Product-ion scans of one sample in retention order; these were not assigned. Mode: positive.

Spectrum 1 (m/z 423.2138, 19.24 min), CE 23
mz=423.214 int=100 | mz=133.086 int=2 | mz=89.060 int=1 | mz=363.790 int=1 | mz=381.800 int=1 | mz=85.101 int=1

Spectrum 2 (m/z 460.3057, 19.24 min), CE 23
mz=258.747 int=100 | mz=53.999 int=79 | mz=265.281 int=78 | mz=234.869 int=77 | mz=56.988 int=75

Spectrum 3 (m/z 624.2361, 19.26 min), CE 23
mz=98.938 int=100 | mz=104.021 int=96 | mz=212.980 int=88 | mz=355.901 int=88 | mz=239.095 int=81 | mz=438.984 int=78 | mz=303.176 int=78 | mz=190.844 int=75 | mz=525.717 int=75

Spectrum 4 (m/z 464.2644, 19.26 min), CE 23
mz=69.988 int=100 | mz=222.041 int=100 | mz=161.137 int=94 | mz=126.414 int=94 | mz=277.377 int=93 | mz=181.275 int=91 | mz=71.574 int=89

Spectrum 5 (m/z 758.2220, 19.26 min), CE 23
mz=299.062 int=100 | mz=503.107 int=70 | mz=429.088 int=67 | mz=355.070 int=47 | mz=415.036 int=47 | mz=359.029 int=37 | mz=281.052 int=33 | mz=221.085 int=21 | mz=239.095 int=19 | mz=149.045 int=13 | mz=341.019 int=13 | mz=167.056 int=9 | mz=758.224 int=8 | mz=295.103 int=7 | mz=225.044 int=7 | mz=475.005 int=6 | mz=504.112 int=5 | mz=502.490 int=5

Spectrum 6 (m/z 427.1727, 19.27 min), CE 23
mz=427.173 int=100 | mz=81.070 int=2 | mz=90.977 int=2 | mz=51.965 int=2 | mz=187.126 int=1 | mz=288.836 int=1 | mz=418.168 int=1 | mz=389.367 int=1 | mz=87.022 int=1 | mz=125.052 int=1

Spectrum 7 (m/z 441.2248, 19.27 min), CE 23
mz=441.224 int=100 | mz=441.297 int=6

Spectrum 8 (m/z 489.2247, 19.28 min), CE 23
mz=489.224 int=100 | mz=377.187 int=2 | mz=433.251 int=1 | mz=178.223 int=1 | mz=346.860 int=1 | mz=166.878 int=1 | mz=152.827 int=1

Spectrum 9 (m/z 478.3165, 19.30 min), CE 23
mz=413.278 int=100 | mz=201.772 int=97 | mz=82.983 int=96 | mz=115.978 int=95 | mz=277.935 int=80

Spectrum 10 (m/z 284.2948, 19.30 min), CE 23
mz=284.295 int=100

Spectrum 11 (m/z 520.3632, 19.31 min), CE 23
mz=74.916 int=100 | mz=75.985 int=96 | mz=506.972 int=95 | mz=267.276 int=94 | mz=217.158 int=93 | mz=131.051 int=91 | mz=401.488 int=88 | mz=126.075 int=87 | mz=162.977 int=85

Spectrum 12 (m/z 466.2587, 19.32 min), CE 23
mz=381.167 int=100 | mz=107.132 int=68 | mz=297.108 int=64 | mz=67.047 int=63 | mz=139.974 int=61 | mz=72.947 int=58 | mz=107.043 int=51

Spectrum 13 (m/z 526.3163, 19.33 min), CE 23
mz=441.224 int=100 | mz=327.201 int=26 | mz=107.967 int=16 | mz=493.814 int=11 | mz=69.879 int=10 | mz=84.913 int=10 | mz=125.972 int=10 | mz=201.238 int=10 | mz=211.258 int=10

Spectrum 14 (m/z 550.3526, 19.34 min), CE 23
mz=395.376 int=100 | mz=171.111 int=93 | mz=366.175 int=92 | mz=95.879 int=87 | mz=85.058 int=85 | mz=132.028 int=81

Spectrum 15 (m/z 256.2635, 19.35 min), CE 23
mz=256.263 int=100 | mz=256.186 int=1

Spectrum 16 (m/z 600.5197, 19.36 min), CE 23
mz=133.086 int=100 | mz=112.170 int=70 | mz=81.843 int=65 | mz=83.208 int=64 | mz=123.501 int=57 | mz=410.449 int=57 | mz=311.525 int=55 | mz=74.916 int=55

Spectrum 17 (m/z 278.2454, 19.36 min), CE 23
mz=278.245 int=100 | mz=149.023 int=21 | mz=59.065 int=14 | mz=140.074 int=14

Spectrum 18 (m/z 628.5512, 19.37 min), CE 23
mz=102.046 int=100 | mz=169.209 int=93 | mz=145.179 int=87 | mz=334.228 int=86 | mz=96.920 int=82

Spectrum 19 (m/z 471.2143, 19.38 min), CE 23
mz=471.214 int=100 | mz=90.977 int=2 | mz=238.904 int=2 | mz=58.948 int=2

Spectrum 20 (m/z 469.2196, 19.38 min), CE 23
mz=469.219 int=100 | mz=92.053 int=3 | mz=96.937 int=3 | mz=380.000 int=3 | mz=255.105 int=3 | mz=55.028 int=3 | mz=65.930 int=2

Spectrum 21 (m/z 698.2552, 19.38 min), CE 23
mz=102.128 int=100 | mz=295.104 int=45 | mz=537.488 int=40 | mz=369.122 int=33 | mz=509.456 int=33 | mz=239.095 int=21 | mz=299.064 int=19 | mz=425.362 int=19 | mz=221.084 int=18 | mz=452.317 int=15 | mz=75.056 int=15

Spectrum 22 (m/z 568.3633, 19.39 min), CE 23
mz=483.271 int=100 | mz=85.032 int=39 | mz=277.984 int=35 | mz=443.452 int=30 | mz=525.581 int=29

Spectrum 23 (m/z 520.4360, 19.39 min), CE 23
mz=319.105 int=100 | mz=216.825 int=99 | mz=382.913 int=98 | mz=335.242 int=94 | mz=344.710 int=87 | mz=237.852 int=85 | mz=90.977 int=85

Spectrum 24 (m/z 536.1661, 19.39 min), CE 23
mz=299.061 int=100 | mz=415.037 int=55 | mz=281.051 int=46 | mz=368.757 int=40 | mz=292.805 int=34 | mz=503.108 int=32 | mz=241.852 int=31

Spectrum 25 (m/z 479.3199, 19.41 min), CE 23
mz=203.068 int=100 | mz=434.339 int=97 | mz=146.143 int=93 | mz=165.111 int=92 | mz=325.270 int=82 | mz=189.776 int=79 | mz=381.771 int=74

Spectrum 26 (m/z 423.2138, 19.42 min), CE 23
mz=423.214 int=100 | mz=133.086 int=2 | mz=89.060 int=1 | mz=106.071 int=1 | mz=416.184 int=1 | mz=381.798 int=1 | mz=81.085 int=1 | mz=79.888 int=1

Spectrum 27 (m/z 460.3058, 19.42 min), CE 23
mz=460.306 int=100 | mz=54.929 int=61 | mz=356.297 int=60 | mz=275.169 int=59 | mz=226.018 int=57 | mz=219.237 int=54

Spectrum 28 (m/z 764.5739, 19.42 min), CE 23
mz=102.128 int=100 | mz=663.454 int=23 | mz=607.391 int=15 | mz=227.183 int=4

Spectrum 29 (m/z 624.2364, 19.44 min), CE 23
mz=71.490 int=100 | mz=92.369 int=95 | mz=187.278 int=95 | mz=411.911 int=92 | mz=165.294 int=91 | mz=67.334 int=89 | mz=208.706 int=88 | mz=498.146 int=88 | mz=67.609 int=86 | mz=74.649 int=85 | mz=111.670 int=85

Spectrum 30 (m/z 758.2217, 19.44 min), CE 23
mz=299.062 int=100 | mz=429.089 int=60 | mz=503.106 int=46 | mz=355.070 int=45 | mz=415.037 int=41 | mz=281.051 int=38 | mz=359.029 int=34 | mz=221.084 int=22 | mz=239.095 int=20 | mz=341.020 int=14 | mz=149.045 int=11 | mz=295.103 int=10 | mz=225.043 int=10 | mz=167.056 int=8 | mz=758.220 int=8 | mz=202.795 int=4 | mz=268.763 int=4 | mz=430.088 int=4

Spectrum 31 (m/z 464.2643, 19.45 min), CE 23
mz=281.593 int=100 | mz=207.459 int=94 | mz=62.315 int=93 | mz=62.341 int=92 | mz=59.828 int=90 | mz=55.007 int=86 | mz=247.924 int=84 | mz=53.603 int=84

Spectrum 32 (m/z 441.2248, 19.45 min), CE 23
mz=441.224 int=100 | mz=441.297 int=6 | mz=441.191 int=5

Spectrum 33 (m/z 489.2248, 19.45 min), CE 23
mz=489.224 int=100 | mz=433.250 int=2 | mz=377.186 int=1 | mz=197.206 int=1 | mz=137.992 int=1 | mz=101.021 int=1 | mz=131.072 int=1 | mz=317.368 int=1 | mz=75.873 int=1 | mz=181.000 int=1 | mz=213.229 int=1

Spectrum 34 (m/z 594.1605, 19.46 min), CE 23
mz=526.274 int=100 | mz=167.208 int=54 | mz=307.918 int=49 | mz=90.977 int=48 | mz=333.743 int=45 | mz=301.867 int=45 | mz=337.416 int=44 | mz=102.128 int=42

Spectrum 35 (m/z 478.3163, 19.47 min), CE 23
mz=201.070 int=100 | mz=358.697 int=90 | mz=64.813 int=89 | mz=71.443 int=88 | mz=162.282 int=85 | mz=107.374 int=82 | mz=59.108 int=81 | mz=51.262 int=81 | mz=133.583 int=74 | mz=171.680 int=73 | mz=120.128 int=71 | mz=103.796 int=70 | mz=51.374 int=70 | mz=66.262 int=70 | mz=60.254 int=69 | mz=130.509 int=68

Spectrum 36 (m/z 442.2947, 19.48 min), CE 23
mz=442.300 int=100 | mz=77.887 int=20 | mz=115.141 int=19 | mz=252.009 int=17 | mz=365.732 int=17 | mz=85.913 int=17 | mz=235.286 int=17 | mz=330.671 int=17 | mz=213.923 int=17 | mz=171.798 int=16 | mz=126.004 int=15 | mz=319.683 int=15 | mz=384.234 int=14

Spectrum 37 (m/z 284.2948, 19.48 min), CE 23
mz=284.295 int=100

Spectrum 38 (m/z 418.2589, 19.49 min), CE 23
mz=72.977 int=100 | mz=203.070 int=98 | mz=114.952 int=97 | mz=189.241 int=96 | mz=82.929 int=94 | mz=160.181 int=91 | mz=271.957 int=87 | mz=125.151 int=86

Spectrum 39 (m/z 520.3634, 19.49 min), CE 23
mz=94.076 int=100 | mz=220.989 int=95 | mz=234.900 int=92 | mz=125.007 int=88 | mz=55.985 int=78 | mz=98.062 int=77

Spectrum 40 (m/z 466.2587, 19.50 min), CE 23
mz=381.168 int=100 | mz=107.967 int=87 | mz=236.733 int=72 | mz=218.227 int=71 | mz=52.987 int=70

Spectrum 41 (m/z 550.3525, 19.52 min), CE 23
mz=116.427 int=100 | mz=420.566 int=98 | mz=351.360 int=97 | mz=224.524 int=75

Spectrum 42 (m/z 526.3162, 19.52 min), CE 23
mz=441.225 int=100 | mz=327.201 int=27 | mz=107.967 int=18 | mz=133.086 int=15 | mz=373.741 int=12 | mz=400.215 int=12 | mz=443.115 int=12 | mz=95.028 int=11 | mz=91.046 int=10

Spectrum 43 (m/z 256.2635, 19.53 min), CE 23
mz=256.263 int=100 | mz=256.185 int=1

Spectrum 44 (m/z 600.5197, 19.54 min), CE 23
mz=415.253 int=100 | mz=206.047 int=61 | mz=544.775 int=60 | mz=96.876 int=58 | mz=474.071 int=55 | mz=586.578 int=54 | mz=283.694 int=53 | mz=477.279 int=52 | mz=104.075 int=51 | mz=187.957 int=51

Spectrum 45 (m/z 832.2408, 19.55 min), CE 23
mz=355.070 int=100 | mz=299.062 int=21 | mz=429.089 int=20 | mz=221.085 int=16 | mz=239.096 int=14 | mz=415.039 int=13 | mz=281.052 int=10 | mz=489.058 int=6 | mz=440.263 int=5 | mz=225.044 int=5 | mz=553.574 int=5 | mz=222.190 int=5 | mz=307.928 int=5 | mz=266.067 int=5 | mz=382.179 int=5

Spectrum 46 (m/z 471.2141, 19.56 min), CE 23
mz=471.214 int=100 | mz=300.367 int=2 | mz=238.772 int=2 | mz=91.953 int=2

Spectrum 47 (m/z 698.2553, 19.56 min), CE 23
mz=102.128 int=100 | mz=509.457 int=46 | mz=369.122 int=25 | mz=295.104 int=24 | mz=397.332 int=23 | mz=221.084 int=21 | mz=239.095 int=21 | mz=377.767 int=17 | mz=537.487 int=16 | mz=302.127 int=15 | mz=404.290 int=14 | mz=116.914 int=13 | mz=92.016 int=12

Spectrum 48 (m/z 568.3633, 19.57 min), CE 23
mz=483.271 int=100 | mz=210.023 int=34 | mz=114.147 int=33 | mz=232.235 int=32 | mz=137.899 int=31 | mz=284.175 int=29 | mz=298.279 int=26

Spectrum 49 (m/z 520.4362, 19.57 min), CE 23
mz=114.042 int=100 | mz=90.977 int=100 | mz=220.083 int=95 | mz=281.239 int=89

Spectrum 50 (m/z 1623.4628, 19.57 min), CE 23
mz=202.066 int=100 | mz=265.459 int=81 | mz=1133.362 int=77 | mz=830.162 int=70 | mz=712.521 int=66 | mz=273.128 int=65 | mz=332.368 int=64 | mz=393.787 int=64 | mz=252.153 int=60 | mz=212.784 int=60 | mz=344.194 int=60 | mz=355.874 int=58

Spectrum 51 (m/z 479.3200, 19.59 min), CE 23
mz=246.935 int=100 | mz=180.091 int=97 | mz=56.033 int=92 | mz=112.014 int=91 | mz=71.885 int=89 | mz=164.857 int=88

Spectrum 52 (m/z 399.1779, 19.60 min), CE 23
mz=399.177 int=100 | mz=134.117 int=1 | mz=116.107 int=1 | mz=380.352 int=1 | mz=381.356 int=1

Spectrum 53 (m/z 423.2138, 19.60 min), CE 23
mz=423.214 int=100 | mz=89.060 int=2 | mz=133.086 int=1

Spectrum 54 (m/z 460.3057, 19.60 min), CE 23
mz=215.875 int=100 | mz=215.070 int=81 | mz=130.108 int=80 | mz=97.025 int=77

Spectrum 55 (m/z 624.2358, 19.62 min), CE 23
mz=582.552 int=100 | mz=601.892 int=92 | mz=236.210 int=90 | mz=147.829 int=86 | mz=101.917 int=85

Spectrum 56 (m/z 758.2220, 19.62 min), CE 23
mz=299.062 int=100 | mz=429.088 int=59 | mz=503.107 int=54 | mz=355.070 int=46 | mz=415.037 int=43 | mz=359.028 int=38 | mz=281.051 int=31 | mz=239.095 int=23 | mz=221.084 int=16 | mz=149.045 int=13 | mz=341.019 int=12 | mz=167.055 int=9 | mz=225.044 int=9 | mz=758.221 int=9 | mz=295.104 int=8 | mz=313.112 int=5 | mz=563.076 int=4 | mz=430.091 int=4

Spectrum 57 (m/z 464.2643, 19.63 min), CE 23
mz=241.799 int=100 | mz=136.058 int=94 | mz=87.876 int=93 | mz=93.868 int=85

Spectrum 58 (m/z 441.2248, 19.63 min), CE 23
mz=441.224 int=100 | mz=441.297 int=6 | mz=441.191 int=5

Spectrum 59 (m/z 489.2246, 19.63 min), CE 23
mz=489.225 int=100 | mz=433.251 int=1 | mz=377.189 int=1 | mz=300.924 int=1 | mz=53.980 int=1 | mz=348.872 int=1 | mz=172.870 int=1 | mz=418.993 int=1 | mz=108.920 int=1 | mz=66.041 int=1

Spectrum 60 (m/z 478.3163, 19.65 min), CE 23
mz=325.721 int=100 | mz=286.164 int=93 | mz=65.039 int=91 | mz=104.852 int=89 | mz=104.036 int=89

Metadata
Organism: Homo sapiens
Instrument: Thermo Orbitrap Exploris 240
Time: 48 hours post infection
Material: cultured fibroblast cells
Strain: HFF-hTERT fibroblasts
Treatment: HCMV infection (TB40/E-GFP)
Project: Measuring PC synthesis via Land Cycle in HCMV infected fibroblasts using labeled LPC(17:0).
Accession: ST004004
